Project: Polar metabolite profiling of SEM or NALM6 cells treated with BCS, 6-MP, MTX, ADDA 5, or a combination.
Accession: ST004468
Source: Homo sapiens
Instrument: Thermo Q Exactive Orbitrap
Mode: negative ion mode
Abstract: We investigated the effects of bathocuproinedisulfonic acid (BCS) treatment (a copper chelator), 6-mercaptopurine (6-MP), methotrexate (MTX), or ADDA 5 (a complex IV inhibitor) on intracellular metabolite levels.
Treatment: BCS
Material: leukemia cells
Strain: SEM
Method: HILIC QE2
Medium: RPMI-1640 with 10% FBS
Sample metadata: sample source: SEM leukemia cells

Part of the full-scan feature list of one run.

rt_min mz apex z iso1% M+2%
13.24 80.965 6.6e5 - - -
13.24 271.473 3.5e5 2 23 -
13.27 579.029 3.0e5 1 20 -
13.27 442.018 1.7e5 - - -
13.32 141.021 8.4e5 1 7 -
13.32 312.037 3.5e5 - - -
13.39 219.015 7.2e5 1 9 -
13.42 345.058 6.8e5 - - -
13.44 349.042 2.9e5 1 15 -
13.46 289.021 1.8e5 1 14 -
13.57 173.010 3.2e5 1 8 -
13.57 303.036 1.7e5 1 13 -
13.60 135.031 7.7e5 - - -
13.60 80.965 6.4e5 - - -
13.60 161.011 1.8e5 - - -
13.67 259.010 1.8e5 1 12 -
13.69 337.042 9.4e5 1 12 -
13.78 117.021 3.2e5 - - -
13.80 394.064 3.4e5 1 15 2
13.93 319.031 3.6e5 - - -
13.98 345.058 5.9e5 1 15 5
14.00 240.052 1.3e6 - - -
14.00 373.042 3.3e5 1 16 -
14.00 418.030 2.6e5 1 14 -
14.00 364.027 2.1e5 - - -
14.01 342.045 9.9e5 1 10 -
14.01 110.026 5.4e5 - - -
14.01 216.052 2.9e5 1 8 -
14.01 159.529 2.0e5 - - -
14.01 284.042 1.9e5 1 11 -
14.01 440.011 1.9e5 - - -
14.01 172.063 1.8e5 - - -
14.06 335.063 6.3e5 1 13 4
14.08 273.062 4.2e5 1 13 -
14.13 275.041 2.3e5 - - -
14.13 217.036 2.0e5 - - -
14.31 94.981 2.4e6 - - -
14.49 229.977 1.8e5 - - -
14.57 347.026 1.1e6 1 12 3
14.67 147.031 6.6e5 - - -
14.72 178.061 3.5e5 - - -
14.75 131.084 1.4e6 - - -
14.75 183.114 1.1e6 - - -
14.75 195.087 4.0e5 - - -
14.75 138.095 3.9e5 - - -
14.77 188.021 1.9e5 - - -
14.82 94.981 2.3e6 - - -
14.85 116.930 7.5e5 - - -
14.88 194.907 3.9e5 - - -
14.90 213.983 1.0e6 - - -
14.95 519.050 3.2e5 1 21 9
15.05 254.982 2.6e5 - - -
15.10 170.011 4.5e5 - - -
15.13 94.981 2.3e6 - - -
15.39 89.025 3.7e5 - - -
15.41 94.981 2.2e6 - - -
15.54 94.981 2.1e6 - - -
15.54 214.000 8.3e5 - - -
15.75 105.020 3.8e5 1 5 -
15.83 378.989 6.3e5 1 15 4
15.85 105.020 3.8e5 - - -
15.85 413.959 1.9e5 1 14 -
15.85 168.985 1.8e5 - - -
15.88 94.981 2.2e6 - - -
15.88 322.981 2.0e5 - - -
15.90 366.971 2.4e5 1 15 -
15.93 111.010 4.2e5 - - -
15.93 432.943 2.3e5 - - -
15.98 80.965 5.8e5 - - -
16.03 111.010 4.2e5 - - -
16.19 335.008 2.3e5 1 12 4
16.19 141.003 2.1e5 - - -
16.21 94.981 2.1e6 - - -
16.27 147.031 4.8e5 - - -
16.29 91.022 3.4e5 - - -
16.45 147.031 4.9e5 - - -
16.45 89.025 3.9e5 - - -
16.58 101.025 2.9e5 1 4 -
16.60 363.978 6.9e5 1 13 5
16.71 101.025 2.9e5 - - -
16.94 118.944 2.9e5 - - -
16.97 94.981 2.0e6 - - -
16.97 105.020 3.8e5 - - -
17.09 166.056 1.7e5 - - -
17.20 172.959 2.6e5 - - -
17.30 94.981 2.0e6 - - -
17.35 111.010 3.9e5 - - -
17.35 105.020 3.8e5 - - -
17.61 94.981 2.0e6 - - -
17.61 91.022 3.2e5 - - -
17.66 154.949 1.7e5 - - -
17.90 105.020 3.6e5 - - -
17.97 147.031 3.9e5 - - -
18.03 91.022 3.2e5 - - -
18.08 94.993 1.9e5 - - -
18.21 94.981 1.9e6 - - -
18.47 80.965 6.0e5 - - -
18.47 365.993 2.3e5 - - -
18.49 140.980 9.9e5 - - -
18.51 94.981 2.1e6 - - -
18.56 135.058 1.8e5 - - -
18.59 162.954 3.7e5 - - -
18.61 124.003 1.9e5 - - -
18.61 140.935 1.8e5 - - -
18.61 122.973 1.7e5 - - -
18.64 498.819 2.9e5 - - -
18.64 229.026 2.7e5 - - -
18.64 228.843 1.8e5 - - -
18.66 94.981 2.1e6 - - -
18.66 228.920 7.3e5 - - -
18.66 182.924 5.1e5 - - -
18.66 228.917 2.6e5 - - -
18.69 246.898 1.3e6 - - -
18.69 286.891 1.3e6 - - -
18.69 162.967 6.5e5 - - -
18.69 895.372 3.0e5 - - -
18.69 122.964 2.5e5 - - -
18.69 188.931 2.4e5 - - -
18.69 294.890 2.2e5 - - -
18.70 354.860 3.5e5 - - -
18.71 184.969 8.2e5 - - -
18.71 162.954 7.7e5 - - -
18.71 220.919 4.7e5 - - -
18.71 127.005 2.6e5 - - -
18.71 294.918 2.5e5 - - -
18.71 79.865 2.1e5 - - -
18.71 878.714 1.9e5 - - -
18.73 394.852 2.5e5 - - -
18.73 270.942 2.6e6 - - -
18.73 368.384 2.0e6 1 6 -
18.73 613.802 1.5e6 - - -
18.73 348.888 1.2e6 - - -
18.73 352.863 1.1e6 - - -
18.73 392.855 9.3e5 - - -
18.73 343.897 8.4e5 - - -
18.73 296.919 7.5e5 - - -
18.73 190.956 7.2e5 - - -
18.73 237.933 6.7e5 - - -
18.73 719.265 6.2e5 - - -
18.73 402.884 4.1e5 - - -
18.73 248.895 4.1e5 - - -
18.73 468.856 4.0e5 - - -
18.73 653.798 3.5e5 - - -
18.73 588.836 3.4e5 - - -
18.73 567.832 3.1e5 - - -
18.73 211.954 2.9e5 - - -
18.73 759.764 2.7e5 1 64 -
18.73 692.785 2.5e5 - - -
18.73 225.969 2.4e5 - - -
18.73 460.824 2.0e5 - - -
18.73 222.916 2.0e5 - - -
18.75 376.907 1.8e6 - - -
18.75 309.951 9.0e5 - - -
18.75 244.963 4.0e5 - - -
18.76 269.958 1.6e6 1 7 -
18.76 277.925 1.4e6 - - -
18.76 203.987 1.1e6 - - -
18.76 789.408 6.5e5 - - -
18.76 633.297 6.1e5 2 70 -
18.76 164.979 5.3e5 - - -
18.76 449.861 3.3e5 - - -
18.76 696.774 3.0e5 - - -
18.76 103.414 2.6e5 - - -
18.76 375.923 2.5e5 - - -
18.76 865.728 2.4e5 - - -
18.76 226.019 2.4e5 - - -
18.76 951.193 2.2e5 - - -
18.76 387.879 2.1e5 - - -
18.76 620.815 2.1e5 - - -
18.78 458.827 4.6e5 - - -
18.78 648.120 1.7e5 - - -
18.78 579.812 2.3e6 - - -
18.78 96.988 2.2e6 - - -
18.78 348.388 2.1e6 - - -
18.78 312.915 1.9e6 - - -
18.78 897.708 1.3e6 - - -
18.78 180.927 1.1e6 - - -
18.78 877.712 1.1e6 - - -
18.78 526.829 1.1e6 1 10 -
18.78 480.853 1.0e6 - - -
18.78 508.835 6.8e5 - - -
18.78 295.405 6.6e5 - - -
18.78 613.301 6.4e5 - - -
18.78 772.249 5.2e5 2 53 -
18.78 845.229 4.5e5 2 59 -
18.78 288.888 4.0e5 - - -
18.78 156.956 3.1e5 - - -
18.78 898.210 2.9e5 - - -
18.78 832.745 2.3e5 - - -
18.78 944.025 2.2e5 - - -
18.78 243.979 2.2e5 - - -
18.78 673.799 2.2e5 - - -
18.78 754.421 2.1e5 - - -
18.80 652.791 2.2e6 - - -
18.80 401.370 1.9e6 - - -
18.80 441.864 1.5e6 - - -
18.80 442.865 9.7e5 - - -
18.80 580.313 3.8e5 - - -
18.81 771.747 2.4e6 1 11 -
18.81 844.727 2.0e6 1 13 -
